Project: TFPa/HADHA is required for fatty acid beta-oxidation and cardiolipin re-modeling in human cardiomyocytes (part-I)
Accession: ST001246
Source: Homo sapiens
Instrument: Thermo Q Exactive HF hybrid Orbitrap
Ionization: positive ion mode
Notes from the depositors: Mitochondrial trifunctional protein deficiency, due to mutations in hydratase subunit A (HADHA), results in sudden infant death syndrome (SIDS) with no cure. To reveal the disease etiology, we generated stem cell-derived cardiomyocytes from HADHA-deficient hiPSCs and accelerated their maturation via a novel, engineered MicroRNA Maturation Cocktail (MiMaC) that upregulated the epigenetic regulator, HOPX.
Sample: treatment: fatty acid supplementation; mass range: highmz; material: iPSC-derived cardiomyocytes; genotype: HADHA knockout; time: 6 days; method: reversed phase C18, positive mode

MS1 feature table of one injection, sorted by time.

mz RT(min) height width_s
1210.7501 4.35 1.3e5 3
1687.0859 4.35 1.2e5 3
1560.1009 4.35 1.2e5 2
1579.0985 4.35 1.1e5 2
1332.9797 4.35 9.2e4 3
1589.0615 4.35 8.7e4 3
1575.0573 4.35 7.5e4 3
1231.7704 4.35 7.5e4 3
1797.0992 4.35 6.6e4 2
1603.0928 4.35 5.8e4 3
1244.7850 4.35 5.3e4 3
1747.5514 4.35 5.3e4 3
1539.0898 4.35 4.8e4 3
1735.0091 4.36 4.1e4 2
1209.7474 4.37 2.1e5 3
1552.0647 4.37 2.1e5 3
1659.0459 4.37 2.0e5 2
1436.0580 4.37 7.6e4 3
1750.0397 4.37 7.6e4 5
1718.0386 4.37 7.0e4 4
1696.0625 4.37 6.7e4 4
1211.7554 4.37 6.5e4 3
1710.0721 4.37 6.4e4 4
1532.0793 4.37 6.3e4 3
1294.2774 4.37 5.2e4 3
1295.7812 4.37 5.0e4 2
1777.5278 4.37 4.3e4 4
1819.0815 4.37 4.2e4 2
1729.0597 4.37 1.2e5 4
1295.2828 4.37 6.9e4 3
1754.0458 4.37 4.4e4 3
1323.2558 4.37 4.3e4 2
1705.5317 4.37 4.0e4 2
1482.0533 4.37 4.6e4 2
1265.7106 4.38 1.4e5 3
1307.6982 4.38 1.3e5 2
1573.0445 4.38 6.6e4 3
1271.7165 4.38 4.2e4 2
1747.0848 4.38 4.0e4 4
1781.9860 4.38 3.8e4 2
1769.0887 4.39 7.8e4 2
1614.0697 4.39 7.3e4 3
1790.0595 4.39 7.1e4 3
1813.0486 4.39 5.7e4 3
1683.0831 4.39 5.3e4 2
1591.0865 4.39 4.4e4 3
1613.0648 4.40 8.2e4 4
1635.0478 4.40 7.7e4 5
1788.0422 4.40 6.7e4 3
1704.0599 4.40 6.0e4 2
1726.0423 4.40 5.0e4 3
1690.0169 4.40 4.0e4 4
1362.5072 4.41 5.8e4 4
1745.0685 4.42 5.9e4 1
1362.0073 4.42 3.9e4 4
1641.1053 4.43 5.0e4 2
1486.0855 4.45 8.9e4 5
1508.0656 4.45 5.1e4 3
1532.0674 4.46 8.2e4 2
1521.1027 4.46 6.8e4 2
1497.0993 4.46 5.2e4 3
1275.7578 4.46 2.7e5 3
1510.0849 4.46 1.4e5 3
1548.1124 4.46 5.2e4 1
1232.7941 4.46 3.9e4 3
1740.9893 4.46 3.8e4 2
1267.7503 4.47 4.9e4 3
1766.9919 4.47 4.2e4 2
1699.0022 4.47 4.0e4 3
1242.7866 4.47 3.9e4 3
1582.0875 4.47 2.7e5 2
1511.0894 4.47 1.3e5 3
1643.0551 4.47 1.1e5 3
1254.7843 4.47 7.5e4 3
1616.0473 4.47 7.4e4 3
1251.7746 4.47 6.5e4 1
1711.0657 4.47 6.5e4 2
1668.0509 4.47 6.3e4 2
1680.0286 4.47 5.8e4 3
1703.0313 4.47 5.2e4 2
1257.3001 4.47 5.1e4 2
1677.0159 4.47 5.1e4 4
1547.1052 4.47 5.0e4 2
1762.9968 4.47 4.8e4 2
1701.0195 4.47 4.8e4 3
1673.0492 4.47 4.6e4 3
1743.9722 4.47 4.2e4 2
1701.5225 4.47 3.9e4 2
1218.3245 4.47 3.9e4 1
1444.0672 4.47 3.8e4 1
1558.0862 4.48 4.2e5 2
1608.1047 4.48 4.1e5 2
1512.1024 4.48 3.6e5 3
1534.0850 4.48 1.8e5 3
1634.1157 4.48 1.7e5 2
1639.0747 4.48 9.9e4 3
1685.0530 4.48 9.8e4 3
1649.0752 4.48 9.2e4 3
1662.0663 4.48 9.0e4 3
1689.0810 4.48 8.8e4 2
1665.0730 4.48 8.3e4 2
1624.0712 4.48 8.0e4 3
1660.0520 4.48 6.8e4 2
1621.0486 4.48 6.4e4 3
1733.9743 4.48 5.9e4 2
1590.0319 4.48 5.6e4 2
1222.2975 4.48 5.6e4 2
1637.0385 4.48 5.4e4 3
1205.3156 4.48 5.1e4 2
1698.0222 4.48 4.9e4 3
1693.0521 4.48 4.7e4 2
1540.0162 4.48 4.6e4 3
1572.0309 4.48 4.5e4 4
1631.0302 4.48 4.5e4 3
1591.0570 4.48 4.4e4 4
1705.0310 4.48 4.4e4 3
1601.5701 4.48 4.2e4 2
1263.7809 4.48 4.1e4 3
1776.9750 4.48 4.0e4 3
1286.2801 4.48 3.9e4 3
1968.8466 4.48 3.8e4 3
1583.5898 4.48 3.8e4 1
1280.2553 4.48 3.8e4 2
1601.0803 4.48 1.3e5 4
1340.8997 4.48 7.1e4 3
1598.0531 4.48 6.2e4 4
1519.0493 4.48 5.2e4 3
1273.2778 4.48 4.4e4 3
1232.2948 4.48 4.3e4 3
1228.2754 4.48 4.3e4 3
1716.0064 4.48 4.2e4 2
1961.8618 4.48 4.2e4 2
1230.7884 4.48 4.1e4 3
1995.8342 4.48 4.0e4 2
1238.7665 4.48 4.0e4 3
1977.8468 4.48 3.9e4 1
1277.2809 4.48 3.8e4 2
1566.0446 4.48 7.6e4 2
1545.0735 4.48 5.6e4 2
1656.0426 4.48 5.6e4 4
1293.7666 4.48 5.3e4 3
1741.9859 4.48 5.1e4 2
1495.0557 4.48 4.5e4 2
1700.0160 4.48 4.1e4 7
1709.9502 4.48 3.9e4 2
1341.4017 4.49 1.2e5 3
1627.0971 4.49 1.0e5 3
1650.0817 4.49 8.9e4 1
1518.0413 4.49 7.0e4 3
1541.0230 4.49 5.1e4 3
1580.1025 4.49 7.0e4 3
1544.0688 4.49 6.7e4 3
1571.0286 4.49 5.8e4 2
1622.0562 4.49 5.6e4 4
1632.0382 4.49 5.5e4 4
1606.1030 4.49 4.7e4 3
1494.0515 4.49 4.0e4 3
1574.0485 4.49 8.2e4 4
1525.0380 4.49 5.5e4 3
1547.0223 4.49 5.0e4 3
1230.2846 4.49 4.7e4 3
1676.0103 4.49 4.4e4 7
1577.0766 4.50 1.6e5 8
1599.0635 4.50 1.5e5 4
1552.0673 4.50 1.0e5 4
1655.0338 4.50 5.4e4 5
1516.0282 4.50 3.9e4 2
1527.0631 4.51 1.7e5 3
1549.0440 4.51 1.6e5 3
1526.0455 4.51 6.3e4 4
1593.0508 4.51 4.8e4 2
1570.0556 4.51 4.7e4 4
1505.0802 4.51 7.7e4 2
1225.7154 4.55 2.2e5 3
1610.1207 4.55 1.7e5 2
1561.1061 4.55 1.5e5 5
1713.1016 4.55 1.2e5 2
1651.0972 4.55 7.4e4 1
1828.2301 4.55 6.7e4 2
1629.0981 4.55 6.1e4 3
1649.0934 4.55 5.8e4 1
1666.0814 4.55 5.4e4 3
1714.9716 4.55 5.1e4 3
1688.0648 4.55 5.0e4 3
1207.3379 4.55 4.9e4 1
1255.7987 4.55 4.6e4 2
1664.0685 4.55 4.3e4 2
1678.0823 4.55 4.3e4 1
1682.0557 4.55 4.1e4 3
1282.7744 4.55 3.9e4 2
1287.8043 4.55 3.9e4 2
1691.1158 4.55 1.8e5 2
1693.1230 4.55 1.0e5 2
1644.0789 4.55 9.1e4 3
1670.1225 4.55 8.9e4 3
1715.0961 4.55 7.4e4 2
1254.2974 4.55 5.3e4 2
1593.0794 4.55 5.2e4 2
1407.4233 4.55 5.2e4 2
1636.0592 4.55 5.1e4 2
